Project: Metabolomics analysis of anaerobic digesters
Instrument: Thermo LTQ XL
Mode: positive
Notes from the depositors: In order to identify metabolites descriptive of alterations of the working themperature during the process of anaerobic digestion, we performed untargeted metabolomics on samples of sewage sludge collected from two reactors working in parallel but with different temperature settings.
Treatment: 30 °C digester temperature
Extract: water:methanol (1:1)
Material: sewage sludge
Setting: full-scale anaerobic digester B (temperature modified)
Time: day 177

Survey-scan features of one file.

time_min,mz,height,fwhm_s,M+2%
1.39,274.279,1.0e4,5,-
1.39,296.135,9.0e3,15,-
1.40,438.378,1.7e4,82,-
1.40,324.069,1.1e4,15,-
1.40,165.112,8.4e3,8,-
1.43,59.060,3.0e5,8,-
1.43,83.060,5.8e4,33,-
1.45,60.044,1.9e5,11,-
1.45,212.149,4.0e4,39,-
1.45,101.071,1.1e4,11,-
1.46,306.263,1.9e4,30,-
1.46,89.059,1.4e4,25,-
1.46,503.376,8.2e3,53,-
1.46,733.996,7.8e3,44,-
1.48,175.096,4.2e4,28,-
1.48,196.125,1.7e4,31,-
1.48,289.040,1.3e4,29,-
1.49,424.362,8.5e3,34,-
1.51,79.989,2.3e5,9,-
1.51,64.015,2.2e5,5,-
1.51,338.050,8.2e4,77,-
1.51,283.049,4.2e4,71,-
1.51,232.043,2.3e4,42,-
1.51,196.066,1.0e4,58,-
1.52,709.072,9.0e4,79,-
1.52,114.091,1.2e4,15,-
1.52,256.263,8.7e3,15,-
1.52,731.999,8.1e3,20,-
1.54,210.133,3.1e4,23,-
1.55,195.122,2.9e5,17,-
1.55,276.280,8.0e3,35,-
1.58,64.015,2.6e5,5,-
1.58,142.016,1.6e4,51,-
1.58,113.034,8.2e3,15,-
1.58,60.063,7.8e3,16,-
1.60,79.989,2.9e5,14,-
1.60,245.076,1.8e4,27,-
1.61,82.052,9.2e3,18,-
1.61,124.087,9.1e3,14,-
1.63,287.116,1.4e4,6,-
1.63,459.350,1.2e4,36,-
1.63,114.091,1.0e4,7,-
1.63,141.066,9.1e3,56,-
1.63,81.044,8.4e3,12,-
1.64,59.060,2.8e5,7,-
1.66,165.113,1.0e4,5,-
1.66,199.180,7.7e3,11,-
1.68,512.415,7.9e3,18,-
1.71,287.028,8.7e3,10,-
1.74,64.015,2.4e5,7,-
1.74,83.060,1.8e4,10,-
1.75,159.043,2.6e4,49,-
1.75,88.063,1.5e4,8,-
1.75,158.153,7.5e3,35,-
1.78,81.987,1.1e4,43,-
1.80,79.989,2.4e5,5,-
1.80,391.283,8.8e3,31,-
1.81,101.071,9.6e3,7,-
1.83,59.060,3.3e5,8,-
1.83,64.015,2.7e5,6,-
1.83,60.044,2.5e5,5,-
1.84,79.989,3.0e5,3,-
1.86,64.015,2.6e5,4,-
1.86,378.321,9.2e3,118,-
1.89,496.419,9.8e3,66,-
1.89,71.037,8.0e3,9,-
1.90,164.109,1.6e5,13,-
1.90,452.393,9.8e3,70,-
1.92,79.989,3.1e5,6,-
1.92,59.060,3.1e5,3,-
1.92,105.042,1.1e4,13,-
1.93,64.015,2.4e5,12,-
1.93,122.096,9.7e3,15,-
1.96,60.044,2.5e5,18,-
1.98,344.040,8.1e3,15,-
2.00,79.989,2.3e5,9,-
2.01,164.109,1.5e5,18,-
2.01,276.280,8.4e3,6,-
2.03,285.046,6.1e4,77,-
2.03,482.404,1.6e4,80,-
2.03,196.067,8.3e3,16,-
2.04,340.047,6.3e4,77,-
2.04,526.430,1.2e4,46,-
2.04,330.336,8.3e3,16,-
2.04,408.367,7.7e3,26,-
2.06,59.060,3.2e5,19,-
2.06,177.043,1.2e5,16,-
2.06,287.043,3.9e4,76,-
2.06,88.063,1.5e4,18,-
2.06,394.352,1.3e4,67,-
2.06,194.069,9.0e3,70,-
2.06,397.294,8.5e3,60,-
2.07,715.063,1.7e5,77,-
2.07,239.148,1.1e5,51,-
2.07,81.044,1.1e4,33,-
2.09,74.096,4.3e4,29,-
2.10,713.066,2.1e5,77,-
2.10,266.124,3.1e4,33,-
2.10,105.042,1.1e4,7,-
2.10,372.346,8.4e3,15,-
